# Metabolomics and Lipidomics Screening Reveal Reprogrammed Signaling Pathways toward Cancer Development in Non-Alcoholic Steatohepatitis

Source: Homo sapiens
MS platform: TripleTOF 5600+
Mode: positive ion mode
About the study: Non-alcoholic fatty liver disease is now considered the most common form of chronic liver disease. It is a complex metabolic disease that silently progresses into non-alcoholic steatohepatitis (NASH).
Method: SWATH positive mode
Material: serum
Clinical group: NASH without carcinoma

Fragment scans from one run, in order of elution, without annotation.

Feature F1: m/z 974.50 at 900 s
416.2159:100 702.3361:48 136.0759:33 248.1249:31 120.0799:29 417.2147:25 147.0766:24 965.1536:24 288.1584:23 645.3214:21 944.4697:19 960.5044:18 797.4341:18 972.2970:18 398.2005:18 703.3402:17 970.5829:17 966.4453:17

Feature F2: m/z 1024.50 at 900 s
416.2121:100 702.3447:58 417.2166:37 248.1235:37 147.0761:31 120.0800:31 398.1939:28 288.1561:27 815.4224:26 645.3245:24 136.0759:24 556.2760:23 703.3480:22 1015.1342:20 1018.2590:19 684.3315:19 1007.9987:18 1010.2213:18

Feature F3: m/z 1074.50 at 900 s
416.2167:100 702.3462:52 248.1273:26 417.2204:23 288.1583:21 147.0773:21 120.0811:20 703.3538:17 1069.4904:17 1059.8456:16 398.1982:16 645.3218:14 1064.5624:14 685.3212:14 1062.6470:14

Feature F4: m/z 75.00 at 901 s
59.0478:100 69.0449:14 53.0000:14 61.0279:12 60.0812:10 60.0489:10 53.0400:9 70.0652:6 65.0368:5

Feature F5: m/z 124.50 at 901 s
118.0870:100 59.0500:41 58.0663:39 121.0311:24 65.0394:22 115.0525:14 73.0659:13 72.0805:12 59.0740:12 108.0776:12 107.0788:11 122.0978:11 120.0860:9 77.0413:9 116.0516:9 119.0917:9 112.8954:8 114.0922:7

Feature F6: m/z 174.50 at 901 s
149.0228:100 158.1545:29 135.0441:16 135.0970:13 84.9608:12 105.0690:12 163.0735:12 162.1244:11 93.0723:11 129.0662:11 150.0271:10 170.0971:10 102.0912:9 121.0289:9 152.1436:9 130.0650:9 146.0865:9 112.8958:8

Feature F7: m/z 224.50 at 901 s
149.0214:100 195.1000:69 177.0525:24 205.1565:18 159.0613:17 121.0263:16 163.0735:13 196.1034:11 91.0531:11 150.0249:10 193.1521:10 145.0957:10 129.0668:10 165.0572:9 191.1453:9 222.1133:9 217.1032:9 209.1147:8

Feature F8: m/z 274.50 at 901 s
149.0240:100 195.1026:42 209.1198:17 256.3004:14 150.0262:12 237.1120:9 205.0879:7 251.1290:7 196.1054:6 263.0861:5

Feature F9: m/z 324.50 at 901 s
314.3403:100 312.3292:96 85.0285:81 119.0513:54 320.2976:48 285.2078:46 157.1018:40 318.2827:33 112.8963:31 277.2176:27 183.1741:27 315.3412:25 321.1392:22 295.2316:22 131.0886:22 283.1796:22 313.3373:21 300.3264:21

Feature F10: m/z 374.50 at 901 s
356.2817:100 105.0711:68 368.2818:54 357.2857:28 149.0244:20 351.1995:16 85.0284:16 354.2487:16 369.2872:14 297.2068:13 121.0655:12 119.0494:12 353.2448:10 355.2556:10 267.1274:9 363.2043:8 129.0534:8 371.2454:8

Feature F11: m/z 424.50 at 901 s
409.1633:100 387.1791:49 410.1644:34 121.0638:21 105.0703:21 267.1245:12 416.3101:9 388.1849:8 417.2159:7 421.2235:6 403.2314:6 415.3044:6 419.2193:6 147.0627:6 353.2568:6 414.2979:5 409.2644:5 221.0863:5

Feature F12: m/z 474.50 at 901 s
458.3464:100 459.3500:35 341.0192:19 445.1194:15 446.1191:13 429.0897:12 463.2981:10 466.2333:9 456.3038:8 147.0639:7 221.0861:7 469.2484:7 414.2990:7 471.2778:7 295.1028:7 459.1687:7 459.2194:7 460.3483:7
